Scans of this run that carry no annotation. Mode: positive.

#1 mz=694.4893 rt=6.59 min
DOMINANT, 20-100%: 600.462 117.093 601.474 250.170 365.133 215.165 692.959 209.139 254.151 199.101

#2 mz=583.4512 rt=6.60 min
DOMINANT, 20-100%: 133.086 177.113 221.137 257.246 415.251 301.273 265.164 213.220 309.193 169.192

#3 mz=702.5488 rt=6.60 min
DOMINANT, 20-100%: 605.426 606.426 685.508 686.511 | INTERMEDIATE, 5-20%: 177.110 421.348 221.142 353.210 619.000 503.302

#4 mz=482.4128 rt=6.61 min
DOMINANT, 20-100%: 465.378 133.087 283.175 177.114 466.380 | INTERMEDIATE, 5-20%: 265.163 384.236 141.114 271.261 397.235

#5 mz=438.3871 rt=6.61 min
DOMINANT, 20-100%: 421.354 177.114 239.150 133.086 | INTERMEDIATE, 5-20%: 357.288 422.353 240.152 127.147 195.123 267.162

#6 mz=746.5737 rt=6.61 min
DOMINANT, 20-100%: 649.448 650.450 651.461 | INTERMEDIATE, 5-20%: 631.438 729.540 133.085 315.280 744.497 309.193 335.773

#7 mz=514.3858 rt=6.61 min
DOMINANT, 20-100%: 512.415 495.387 | INTERMEDIATE, 5-20%: 133.085 505.863 496.392 177.113 | MINOR, 0-5%: 506.365

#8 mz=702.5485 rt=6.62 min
DOMINANT, 20-100%: 685.510 686.511 606.429 605.425 441.277 177.110 | INTERMEDIATE, 5-20%: 503.307 337.095 465.370 397.239

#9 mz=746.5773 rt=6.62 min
DOMINANT, 20-100%: 649.452 650.456 729.537 | INTERMEDIATE, 5-20%: 133.085 730.538 310.195 631.434 644.480 645.498 665.408

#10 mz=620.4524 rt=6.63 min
DOMINANT, 20-100%: 389.254 283.265 331.211 124.091 616.426 150.983 349.956 371.224 309.166 155.100

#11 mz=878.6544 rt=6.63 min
DOMINANT, 20-100%: 781.531 861.612 782.530 862.613 177.114 783.532 863.617 | INTERMEDIATE, 5-20%: 221.159 778.589 763.537

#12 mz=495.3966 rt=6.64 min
DOMINANT, 20-100%: 133.086 177.112 327.199 257.246 210.120 301.271 384.237 169.197 188.103 221.138

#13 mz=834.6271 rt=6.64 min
DOMINANT, 20-100%: 834.615 | INTERMEDIATE, 5-20%: 737.502 | MINOR, 0-5%: 738.500 817.587 818.597 719.493 133.085 353.218 497.746 739.509

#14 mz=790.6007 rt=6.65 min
DOMINANT, 20-100%: 693.474 773.559 133.088 774.567 694.480 363.246 787.451 775.556 695.445 301.071

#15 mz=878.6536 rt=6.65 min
DOMINANT, 20-100%: 781.525 862.599 861.625 782.532 783.535 315.293 778.571 876.603 626.392 419.221

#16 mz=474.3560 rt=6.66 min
DOMINANT, 20-100%: 472.828 464.313 464.816 200.135 233.175 472.301 163.078 214.115 288.196 455.341

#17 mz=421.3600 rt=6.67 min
DOMINANT, 20-100%: 407.334 239.150 133.085 177.112 | INTERMEDIATE, 5-20%: 113.134 257.246 240.162 301.274 221.141 409.805

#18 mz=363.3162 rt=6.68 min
DOMINANT, 20-100%: 195.121 107.072 125.133 133.085 164.081 156.092 163.075 215.127 129.075 196.127

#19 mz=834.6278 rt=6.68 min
DOMINANT, 20-100%: 817.584 111.117 133.087 177.111 832.604 117.089 307.194 448.254 611.087 718.681

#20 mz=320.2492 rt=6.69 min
DOMINANT, 20-100%: 145.086 201.148 | INTERMEDIATE, 5-20%: 146.088 247.153 303.217 318.208 219.156 202.151 | MINOR, 0-5%: 318.704 147.104

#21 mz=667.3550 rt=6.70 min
DOMINANT, 20-100%: 365.135 325.198 664.465 663.465 665.467 366.137 | INTERMEDIATE, 5-20%: 283.263 326.200 177.105 202.151

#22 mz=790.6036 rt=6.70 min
DOMINANT, 20-100%: 773.565 177.095 783.516 774.556 221.143 205.070 267.055 486.298 786.004 668.255

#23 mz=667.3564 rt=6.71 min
DOMINANT, 20-100%: 664.466 365.136 663.469 325.196 665.471 283.266 | INTERMEDIATE, 5-20%: 366.139 326.201 160.117 655.427

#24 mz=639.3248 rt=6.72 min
DOMINANT, 20-100%: 337.105 325.200 133.085 177.112 | INTERMEDIATE, 5-20%: 338.104 459.281 326.201 283.260 636.413 271.259

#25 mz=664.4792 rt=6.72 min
DOMINANT, 20-100%: 325.198 365.135 283.261 660.512 643.494 647.020 155.065 309.285 239.254 381.076

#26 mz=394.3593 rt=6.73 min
DOMINANT, 20-100%: 195.122 377.323 378.333 | INTERMEDIATE, 5-20%: 177.112 223.149 133.088 337.100 105.035 196.127 349.191

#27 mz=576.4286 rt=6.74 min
DOMINANT, 20-100%: 573.301 573.375 574.458 297.230 95.085 535.777 179.125 177.117 179.104 213.105

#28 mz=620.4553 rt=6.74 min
DOMINANT, 20-100%: 283.265 617.423 284.276 241.152 337.093 409.295 137.097 397.265 566.826 616.493

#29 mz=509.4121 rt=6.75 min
DOMINANT, 20-100%: 327.200 133.085 509.407 255.231 177.112 328.204 211.206 | INTERMEDIATE, 5-20%: 127.150 111.116 271.263

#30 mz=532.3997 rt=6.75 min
DOMINANT, 20-100%: 255.230 529.346 530.193 199.124 520.366 121.100 178.118 258.249 151.076 349.178

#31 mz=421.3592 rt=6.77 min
DOMINANT, 20-100%: 239.149 133.085 177.113 | INTERMEDIATE, 5-20%: 157.010 217.035 240.151 259.148 273.096 184.216 135.096

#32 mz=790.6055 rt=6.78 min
DOMINANT, 20-100%: 773.567 774.569 283.260 133.082 783.011 221.135 177.111 775.569 239.152 465.816

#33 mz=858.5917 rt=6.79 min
DOMINANT, 20-100%: 255.232 256.236 283.263 | INTERMEDIATE, 5-20%: 841.553 849.550 842.553 284.263 227.201 852.514 279.162

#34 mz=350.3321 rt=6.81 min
DOMINANT, 20-100%: 151.097 333.296 | INTERMEDIATE, 5-20%: 152.097 334.308 133.087 127.151 134.092 183.142 291.154 125.135

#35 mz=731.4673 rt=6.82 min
DOMINANT, 20-100%: 283.260 255.231 177.111 729.523 437.236 728.470 724.490 256.232 115.073 720.014

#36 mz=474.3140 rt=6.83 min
DOMINANT, 20-100%: 377.327 378.331 277.152 | INTERMEDIATE, 5-20%: 373.214 472.289 383.175 394.357 109.103 133.084 166.088

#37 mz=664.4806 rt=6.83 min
DOMINANT, 20-100%: 664.473 255.232 | INTERMEDIATE, 5-20%: 653.348 660.519 283.265 133.088 643.490 661.529 306.975 641.042

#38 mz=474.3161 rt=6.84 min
DOMINANT, 20-100%: 377.326 378.329 471.294 | INTERMEDIATE, 5-20%: 265.171 195.121 189.040 373.728 397.242 471.346 111.119

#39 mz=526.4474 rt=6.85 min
DOMINANT, 20-100%: 509.403 327.201 510.409 133.085 177.112 | INTERMEDIATE, 5-20%: 328.207 511.414 221.138 329.207 271.265

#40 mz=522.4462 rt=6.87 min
DOMINANT, 20-100%: 509.405 327.201 145.122 | INTERMEDIATE, 5-20%: 117.090 177.111 175.133 99.079 291.213 183.208 233.177

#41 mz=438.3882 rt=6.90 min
DOMINANT, 20-100%: 421.352 239.148 422.355 133.086 | INTERMEDIATE, 5-20%: 240.149 177.113 423.354 315.288 | MINOR, 0-5%: 195.124 183.207

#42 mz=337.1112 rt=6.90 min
DOMINANT, 20-100%: 111.122 153.098 257.104

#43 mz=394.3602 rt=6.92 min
DOMINANT, 20-100%: 195.123 377.326 133.087 | INTERMEDIATE, 5-20%: 151.098 196.127 378.330 177.112 271.263 183.209 | MINOR, 0-5%: 296.251

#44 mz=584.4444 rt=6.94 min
DOMINANT, 20-100%: 584.437 231.195 173.155 | INTERMEDIATE, 5-20%: 289.234 115.112 117.089 199.127 221.132 314.133 160.142

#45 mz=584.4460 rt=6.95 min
DOMINANT, 20-100%: 173.153 177.114 231.194 289.237 115.111 255.234 | INTERMEDIATE, 5-20%: 117.093 133.084 337.097 145.014

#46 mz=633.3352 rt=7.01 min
DOMINANT, 20-100%: 633.327 | INTERMEDIATE, 5-20%: 631.452 524.826 513.378 630.239 298.169 553.421 425.314 133.089 623.424

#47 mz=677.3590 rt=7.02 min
DOMINANT, 20-100%: 677.355 365.137 557.408 | INTERMEDIATE, 5-20%: 675.471 674.529 337.104 265.161 221.144 366.137 647.906

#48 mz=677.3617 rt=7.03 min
DOMINANT, 20-100%: 677.352 365.137 | INTERMEDIATE, 5-20%: 675.465 557.396 366.138 337.102 573.386 558.401 577.416 195.061

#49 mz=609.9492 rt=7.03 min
DOMINANT, 20-100%: 531.387 601.420 532.389 600.926 572.416 284.268 311.299 607.377 527.338 377.219

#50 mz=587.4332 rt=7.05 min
DOMINANT, 20-100%: 579.413 581.390 578.914 538.868 365.142 273.136 585.292 470.255 577.368 277.106

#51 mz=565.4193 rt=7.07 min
DOMINANT, 20-100%: 565.411 556.900 557.396 559.374 | INTERMEDIATE, 5-20%: 559.877 221.141 133.086 558.412 557.899 519.839

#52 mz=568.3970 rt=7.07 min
DOMINANT, 20-100%: 565.409 568.392 565.915 557.899 566.405 559.381 519.330 557.399 517.354 556.896

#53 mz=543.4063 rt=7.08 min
DOMINANT, 20-100%: 534.884 535.386 535.887 494.836 102.069 177.112 495.354 117.092 537.362 495.845

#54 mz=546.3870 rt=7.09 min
DOMINANT, 20-100%: 543.396 543.899 537.366 535.387 544.390 534.883 233.174 541.407 | INTERMEDIATE, 5-20%: 133.086 537.869

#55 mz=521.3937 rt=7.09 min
DOMINANT, 20-100%: 512.874 513.372 513.874 515.351 133.086 515.849 | INTERMEDIATE, 5-20%: 516.363 470.347 415.267 472.820

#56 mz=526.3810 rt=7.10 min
DOMINANT, 20-100%: 523.862 524.367 | INTERMEDIATE, 5-20%: 515.349 524.866 523.335 515.853 387.252 475.309 516.348 133.086

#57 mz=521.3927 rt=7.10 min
DOMINANT, 20-100%: 512.870 133.087 513.372 515.849 515.357 | INTERMEDIATE, 5-20%: 177.111 339.038 480.206 514.376 414.763

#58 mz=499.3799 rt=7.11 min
DOMINANT, 20-100%: 490.859 491.358 133.087 491.860 493.336 | INTERMEDIATE, 5-20%: 384.237 392.751 493.840 102.067 497.354

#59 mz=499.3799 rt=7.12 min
DOMINANT, 20-100%: 499.374 490.860 491.361 491.862 493.336 | INTERMEDIATE, 5-20%: 497.363 492.368 493.837 133.086 494.339

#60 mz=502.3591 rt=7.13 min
DOMINANT, 20-100%: 491.358 499.369 493.335 499.872 490.860 491.859 133.085 493.837 500.372 395.731

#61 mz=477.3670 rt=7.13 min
DOMINANT, 20-100%: 468.847 471.322 469.344 471.825 469.846 | INTERMEDIATE, 5-20%: 252.168 102.065 210.115 377.209 362.724

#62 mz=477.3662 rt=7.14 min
DOMINANT, 20-100%: 468.844 477.361 471.324 469.349 | INTERMEDIATE, 5-20%: 471.822 373.216 469.844 370.735 460.334 362.226

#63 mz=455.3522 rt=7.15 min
DOMINANT, 20-100%: 446.831 447.329 449.307 455.348 449.816 447.835 221.142 | INTERMEDIATE, 5-20%: 243.149 340.211 351.202

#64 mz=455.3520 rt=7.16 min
DOMINANT, 20-100%: 446.833 449.310 447.333 449.809 447.835 | INTERMEDIATE, 5-20%: 133.086 450.316 340.213 438.823 210.116

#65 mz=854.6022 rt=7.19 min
DOMINANT, 20-100%: 850.638 851.021 852.662 731.960 227.199 598.521 852.534 110.101 851.560 319.256

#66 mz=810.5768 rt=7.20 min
DOMINANT, 20-100%: 807.610 806.600 171.134 743.500 215.127 451.802 577.440 739.607 304.260 195.068

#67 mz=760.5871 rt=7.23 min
DOMINANT, 20-100%: 760.578 | INTERMEDIATE, 5-20%: 743.551 744.545 329.301 | MINOR, 0-5%: 155.105 117.089 362.974 758.563 265.161 109.067

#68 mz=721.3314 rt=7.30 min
DOMINANT, 20-100%: 177.090 105.033 378.198 718.970 178.090 365.132 301.172 207.014 709.962 107.037

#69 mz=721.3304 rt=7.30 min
DOMINANT, 20-100%: 105.032 177.092 365.132 171.134 178.093 378.202 102.067 579.298 105.050 442.456

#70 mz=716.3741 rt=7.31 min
DOMINANT, 20-100%: 177.089 377.193 105.035 716.368 | INTERMEDIATE, 5-20%: 378.201 699.330 178.094 577.304 714.497 524.263

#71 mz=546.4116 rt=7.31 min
DOMINANT, 20-100%: 546.405 283.262 | INTERMEDIATE, 5-20%: 284.266 543.369 114.088 121.061 353.013 99.043 371.324 526.503

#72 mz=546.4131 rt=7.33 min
DOMINANT, 20-100%: 283.266 230.117 173.081 491.468 233.173 544.217 101.060 213.082 109.100 147.114

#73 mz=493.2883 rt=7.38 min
DOMINANT, 20-100%: 413.323 414.322 | INTERMEDIATE, 5-20%: 391.352 97.067 253.141 393.691 413.381 445.184 192.037 223.171

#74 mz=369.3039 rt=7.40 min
DOMINANT, 20-100%: 367.144 324.330 229.174 291.205 366.147 127.142 141.164 304.920 367.209

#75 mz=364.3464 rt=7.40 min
DOMINANT, 20-100%: 151.098 347.317 152.099 250.082 163.084 244.103 294.952 113.130 127.151 348.319

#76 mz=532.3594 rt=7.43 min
DOMINANT, 20-100%: 435.368 452.397 | INTERMEDIATE, 5-20%: 436.370 453.394 227.165 437.369 285.166 528.535 107.971 461.031

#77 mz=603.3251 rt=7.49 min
DOMINANT, 20-100%: 483.360 221.076 233.178 523.357 367.240 115.073 349.046 365.166 494.403 598.949

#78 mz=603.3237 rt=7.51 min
DOMINANT, 20-100%: 603.316 | INTERMEDIATE, 5-20%: 483.369 365.146 195.059 186.132 311.165 177.113 239.090 360.251 369.094

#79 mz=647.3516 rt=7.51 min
DOMINANT, 20-100%: 647.344 | INTERMEDIATE, 5-20%: 337.104 528.388 527.386 255.153 600.912 107.085 151.034 265.114 582.731

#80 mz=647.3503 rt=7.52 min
DOMINANT, 20-100%: 647.343 | INTERMEDIATE, 5-20%: 337.108 527.388 142.939 265.101 543.381 528.389 | MINOR, 0-5%: 568.470 238.128 243.148

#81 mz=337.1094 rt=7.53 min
DOMINANT, 20-100%: 337.105 | INTERMEDIATE, 5-20%: 308.307 251.092 291.093 | MINOR, 0-5%: 311.120 298.019

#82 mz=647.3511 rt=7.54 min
DOMINANT, 20-100%: 647.343 | INTERMEDIATE, 5-20%: 527.389 567.445 483.373 372.230 528.398 337.099 265.100 568.482 149.064

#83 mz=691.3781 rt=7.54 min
DOMINANT, 20-100%: 691.368 571.415 | INTERMEDIATE, 5-20%: 572.427 285.279 523.358 483.370 | MINOR, 0-5%: 283.106 573.426 577.216 203.091

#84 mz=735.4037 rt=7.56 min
DOMINANT, 20-100%: 735.393 615.448 | INTERMEDIATE, 5-20%: 616.449 634.460 631.435 635.461 633.455 239.084 | MINOR, 0-5%: 732.583 656.540

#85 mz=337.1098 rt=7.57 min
DOMINANT, 20-100%: 337.106 | INTERMEDIATE, 5-20%: 225.882 317.103 | MINOR, 0-5%: 335.180

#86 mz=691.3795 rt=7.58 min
DOMINANT, 20-100%: 571.416 611.472 141.159 612.472 273.241 572.419 689.501 | INTERMEDIATE, 5-20%: 125.084 687.543 689.552

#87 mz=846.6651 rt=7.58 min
DOMINANT, 20-100%: 846.653 231.193 | INTERMEDIATE, 5-20%: 115.114 173.152 808.013 766.557 691.380 765.536 118.093 721.506

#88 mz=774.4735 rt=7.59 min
DOMINANT, 20-100%: 677.479 678.481 | INTERMEDIATE, 5-20%: 659.466 679.491 691.390 699.525 672.502 722.497 | MINOR, 0-5%: 673.523 693.463

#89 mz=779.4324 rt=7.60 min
DOMINANT, 20-100%: 659.470 678.484 679.485 660.470 700.527 | INTERMEDIATE, 5-20%: 699.528 677.493 680.502 195.055 289.003

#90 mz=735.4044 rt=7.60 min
DOMINANT, 20-100%: 615.436 616.445 618.449 656.495 635.470 617.444 655.505 118.093 665.806 142.937

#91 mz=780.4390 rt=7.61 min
DOMINANT, 20-100%: 659.470 660.478 309.287 435.309 | INTERMEDIATE, 5-20%: 615.455 221.126 483.361 528.695 659.562 662.516

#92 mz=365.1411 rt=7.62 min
DOMINANT, 20-100%: 365.136 | MINOR, 0-5%: 137.132 133.084 339.221 348.322 243.095 363.154 160.920 210.931 281.222

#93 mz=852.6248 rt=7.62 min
DOMINANT, 20-100%: 848.654 760.576 849.660 850.655 563.384 231.195 155.132 831.635 | INTERMEDIATE, 5-20%: 850.045 204.030

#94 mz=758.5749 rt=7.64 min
DOMINANT, 20-100%: 173.154 115.113 677.477 231.196 301.158 755.543 495.288 117.088 756.026 221.141

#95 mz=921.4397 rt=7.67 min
DOMINANT, 20-100%: 789.990 565.964 677.977 321.929 657.968 433.941 177.093 453.950 790.988 250.914

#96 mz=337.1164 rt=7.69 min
DOMINANT, 20-100%: 150.063 122.408 335.267

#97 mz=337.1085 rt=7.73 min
DOMINANT, 20-100%: 337.104 | MINOR, 0-5%: 107.070 316.144

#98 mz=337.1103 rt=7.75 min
DOMINANT, 20-100%: 311.780 203.029 289.944 319.142 96.959 295.054 107.068 191.908 179.173 257.251

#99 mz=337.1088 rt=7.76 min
DOMINANT, 20-100%: 337.105 | MINOR, 0-5%: 335.125 192.942 168.867 204.018 151.098 269.106 107.070

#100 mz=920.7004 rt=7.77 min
DOMINANT, 20-100%: 677.977 565.961 789.990 321.928 453.951 791.000 431.946 247.932 918.672 256.966

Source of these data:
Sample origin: Homo sapiens
Acquired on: maXis
Study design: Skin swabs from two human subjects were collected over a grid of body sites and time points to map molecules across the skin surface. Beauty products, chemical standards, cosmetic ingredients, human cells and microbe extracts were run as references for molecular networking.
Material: skin swab
Dataset: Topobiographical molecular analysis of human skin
